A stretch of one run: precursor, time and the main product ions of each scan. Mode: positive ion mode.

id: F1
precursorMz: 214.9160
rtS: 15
x: [114.9993, 125.9880, 129.9990, 136.0004, 158.9322, 162.0154, 174.0033, 174.0243, 174.9911, 176.9350, 189.0585, 193.0720, 194.9931, 198.9436, 200.0246, 211.9424, 213.0998, 214.9175]
height: [22, 41, 24, 31, 29, 28, 23, 38, 49, 24, 22, 24, 23, 58, 37, 25, 23, 100]

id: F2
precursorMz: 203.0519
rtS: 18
x: [84.0719, 102.0916, 113.0212, 115.0355, 116.9710, 118.0886, 118.9205, 122.0200, 130.0627, 143.0829, 144.0247, 153.8599, 157.0409, 159.0298, 161.0136, 190.8274, 201.0811, 203.0537]
height: [9, 9, 17, 9, 9, 9, 10, 12, 9, 9, 9, 10, 10, 9, 10, 11, 9, 100]

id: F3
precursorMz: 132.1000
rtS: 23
x: [82.8918, 103.0530, 107.0714, 132.1029]
height: [4, 31, 43, 100]

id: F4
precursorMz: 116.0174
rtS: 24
x: [95.0080, 114.0918, 116.0189]
height: [16, 10, 100]

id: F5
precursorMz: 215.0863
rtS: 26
x: [113.0186, 116.1094, 125.9867, 143.9959, 157.0856, 170.1445, 174.9937, 185.0408, 195.0983, 196.1086, 199.0093, 201.0330, 213.1692, 213.2564, 215.0883]
height: [86, 88, 59, 20, 73, 78, 69, 78, 53, 69, 69, 24, 100, 24, 88]

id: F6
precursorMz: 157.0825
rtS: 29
x: [97.9677, 106.9952, 110.0710, 116.9731, 117.9329, 134.1429, 134.9878, 140.9696, 141.9567, 157.0855]
height: [14, 25, 19, 18, 28, 16, 21, 17, 16, 100]

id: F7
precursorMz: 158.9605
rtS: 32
x: [97.9697, 110.0616, 116.9775, 117.9416, 128.9482, 141.0950, 146.9364, 157.0841, 158.9622]
height: [34, 17, 30, 25, 17, 38, 35, 100, 20]

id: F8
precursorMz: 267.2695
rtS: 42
x: [107.0571, 128.9822, 130.9993, 177.0115, 177.0644, 190.1711, 217.0253, 220.9539, 221.0361, 221.9668, 227.0239, 231.1535, 239.1396, 245.8957, 246.9173, 265.1384, 265.1708, 267.2716]
height: [54, 52, 42, 55, 62, 49, 44, 39, 100, 41, 41, 57, 52, 46, 40, 49, 39, 81]

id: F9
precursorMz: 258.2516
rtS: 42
x: [130.9856, 132.0995, 136.9233, 152.1173, 166.9823, 180.9010, 196.1285, 197.9891, 239.1396, 240.9588, 256.1076, 256.2191]
height: [71, 69, 63, 86, 100, 88, 67, 75, 67, 63, 59, 75]

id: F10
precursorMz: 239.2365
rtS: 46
x: [94.9673, 137.0255, 174.9914, 177.0403, 181.0881, 184.9461, 204.9402, 212.0144, 213.2042, 218.9348, 219.2057, 223.9008]
height: [67, 51, 41, 50, 100, 37, 26, 38, 13, 40, 36, 14]

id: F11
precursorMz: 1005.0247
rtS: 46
x: [155.0396, 369.4567, 413.2582, 539.0567, 657.6472, 697.8629, 829.9188, 832.9315, 863.3230, 873.0629, 877.2075, 897.7083, 940.3536, 943.9918, 945.0643, 945.0832, 946.8765, 947.0017]
height: [36, 29, 34, 41, 30, 37, 29, 32, 36, 25, 38, 34, 30, 100, 36, 37, 30, 48]

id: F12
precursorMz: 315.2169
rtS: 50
x: [78.9235, 105.0407, 149.0086, 157.9150, 183.1023, 205.1997, 228.0052, 297.2282, 299.2456, 313.1816, 313.2063]
height: [84, 71, 69, 10, 43, 69, 100, 83, 59, 59, 41]

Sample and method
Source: Homo sapiens
Acquired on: maXis
Preparation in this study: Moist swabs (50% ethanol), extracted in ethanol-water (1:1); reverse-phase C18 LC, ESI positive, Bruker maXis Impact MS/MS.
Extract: ethanol-water (1:1)
Material: skin swab
Clinical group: healthy
Method: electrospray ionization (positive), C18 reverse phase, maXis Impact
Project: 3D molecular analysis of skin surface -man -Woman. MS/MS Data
